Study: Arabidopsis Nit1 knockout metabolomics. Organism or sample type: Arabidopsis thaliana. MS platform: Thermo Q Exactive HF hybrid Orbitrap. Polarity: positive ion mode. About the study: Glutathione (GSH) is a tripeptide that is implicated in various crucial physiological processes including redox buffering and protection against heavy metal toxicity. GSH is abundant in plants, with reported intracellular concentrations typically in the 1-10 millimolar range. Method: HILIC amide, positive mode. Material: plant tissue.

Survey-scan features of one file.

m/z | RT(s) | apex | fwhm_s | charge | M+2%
549.4886 | 83 | 1.2e6 | 3 | 1 | -
351.1080 | 83 | 9.5e5 | 2 | - | -
84.0445 | 84 | 8.1e6 | 2 | - | -
102.1279 | 84 | 5.1e6 | 16 | - | -
158.0272 | 84 | 5.0e6 | 9 | - | -
300.2021 | 84 | 4.5e6 | 2 | 1 | -
374.1450 | 84 | 1.3e6 | 3 | 1 | -
110.0602 | 84 | 1.1e6 | 2 | - | -
122.0966 | 84 | 1.1e6 | 13 | 1 | -
283.1755 | 84 | 1.1e6 | 2 | - | -
354.0681 | 84 | 6.0e6 | 2 | 1 | 9
344.2285 | 84 | 4.4e6 | 2 | 1 | -
130.1592 | 84 | 2.6e6 | 8 | - | -
631.1432 | 84 | 1.3e6 | 3 | 1 | -
603.2820 | 84 | 9.0e5 | 3 | 1 | -
164.0742 | 85 | 2.8e6 | 2 | 1 | 4
388.2547 | 85 | 2.8e6 | 2 | 1 | -
143.0817 | 85 | 1.8e6 | 2 | - | -
392.0240 | 85 | 1.5e6 | 2 | - | -
61.0400 | 85 | 1.3e6 | 4 | - | -
221.0924 | 85 | 4.7e6 | 2 | 1 | -
279.1378 | 85 | 3.5e6 | 2 | 1 | -
149.0745 | 85 | 2.8e6 | 2 | 1 | -
125.0712 | 85 | 2.0e6 | 3 | 1 | -
258.0725 | 85 | 1.0e6 | 2 | - | -
111.0555 | 85 | 9.6e5 | 2 | - | -
261.1271 | 85 | 9.4e5 | 2 | 1 | -
432.2810 | 86 | 1.1e6 | 3 | 1 | -
242.2846 | 86 | 9.6e5 | 2 | - | -
89.0711 | 86 | 6.8e6 | 2 | 1 | -
229.0378 | 86 | 2.6e6 | 2 | 1 | 8
146.0605 | 86 | 2.2e6 | 6 | 1 | -
213.0639 | 86 | 1.6e6 | 2 | 1 | -
168.1233 | 87 | 7.0e6 | 2 | 1 | -
189.0527 | 87 | 1.7e6 | 2 | 1 | -
89.0599 | 87 | 1.3e6 | 2 | - | -
128.0708 | 87 | 1.6e6 | 2 | 1 | -
181.0973 | 87 | 1.1e6 | 3 | 1 | -
194.0307 | 88 | 2.5e6 | 3 | 1 | 8
61.0399 | 88 | 1.3e6 | 2 | - | -
102.0551 | 88 | 1.1e6 | 5 | - | -
252.0184 | 89 | 3.4e6 | 5 | 1 | 13
218.0073 | 89 | 1.4e6 | 3 | 1 | 10
118.0864 | 89 | 1.2e6 | 3 | 1 | -
118.0653 | 89 | 2.1e6 | 15 | - | -
88.0758 | 90 | 4.7e6 | 14 | 1 | -
118.0864 | 90 | 2.7e6 | 2 | 1 | -
84.0445 | 90 | 1.0e6 | 5 | - | -
209.0778 | 90 | 9.0e5 | 3 | - | -
92.0370 | 92 | 1.3e6 | 4 | - | -
166.0357 | 94 | 1.6e6 | 3 | 1 | 9
61.0399 | 94 | 1.5e6 | 8 | - | -
123.0554 | 95 | 2.0e6 | 9 | - | -
84.0445 | 95 | 1.0e6 | 3 | - | -
229.0376 | 96 | 1.3e6 | 4 | 1 | -
191.0817 | 97 | 6.1e6 | 3 | 1 | -
158.0272 | 97 | 4.6e6 | 8 | 1 | 4
116.0707 | 97 | 2.9e6 | 4 | 1 | -
121.9663 | 97 | 4.4e6 | 2 | 1 | 44
103.9556 | 98 | 6.8e6 | 3 | 1 | 42
187.1443 | 98 | 1.2e6 | 3 | 1 | -
235.9133 | 98 | 1.2e6 | 2 | - | -
233.9150 | 98 | 1.2e6 | 2 | - | -
126.0551 | 98 | 1.0e6 | 7 | - | -
104.0707 | 98 | 2.4e6 | 1 | 1 | -
195.1230 | 98 | 1.7e6 | 6 | 1 | -
194.1542 | 98 | 1.5e6 | 110 | - | -
470.2026 | 98 | 1.5e6 | 3 | 1 | -
491.1320 | 98 | 1.2e6 | 3 | 1 | -
170.1177 | 99 | 4.8e6 | 9 | - | -
130.1592 | 99 | 2.0e6 | 4 | - | -
322.0925 | 99 | 1.8e6 | 5 | 1 | -
235.0967 | 99 | 1.0e6 | 3 | 1 | -
122.0966 | 99 | 9.1e5 | 8 | - | -
151.0789 | 99 | 2.7e6 | 2 | 1 | 4
146.0636 | 101 | 8.1e6 | 5 | - | -
123.0476 | 101 | 9.3e5 | 3 | - | -
139.0504 | 101 | 2.1e6 | 7 | 1 | -
121.0398 | 101 | 1.1e6 | 7 | 1 | -
633.2927 | 101 | 1.0e6 | 9 | 1 | -
302.1238 | 101 | 9.2e5 | 8 | 1 | -
163.1330 | 102 | 2.3e6 | 5 | - | -
96.0445 | 102 | 1.7e6 | 2 | 1 | -
122.0966 | 102 | 9.2e5 | 8 | - | -
158.0272 | 106 | 4.5e6 | 7 | - | -
88.0758 | 106 | 4.3e6 | 8 | - | -
61.0399 | 106 | 1.3e6 | 7 | - | -
104.0707 | 106 | 9.8e5 | 8 | 1 | -
146.0635 | 108 | 7.7e6 | 11 | - | -
206.1212 | 108 | 2.9e6 | 3 | 1 | 4
61.0399 | 108 | 1.3e6 | 5 | - | -
92.0370 | 108 | 9.8e5 | 6 | - | -
163.1330 | 110 | 2.3e6 | 6 | 1 | -
535.1816 | 112 | 2.2e6 | 11 | 1 | -
808.3030 | 112 | 2.0e6 | 11 | 1 | 15
829.2324 | 112 | 1.3e6 | 10 | 1 | -
137.0632 | 113 | 7.2e6 | 2 | 1 | -
158.0272 | 113 | 4.8e6 | 9 | - | -
214.0803 | 113 | 8.9e5 | 11 | - | -
122.0966 | 113 | 1.1e6 | 4 | - | -
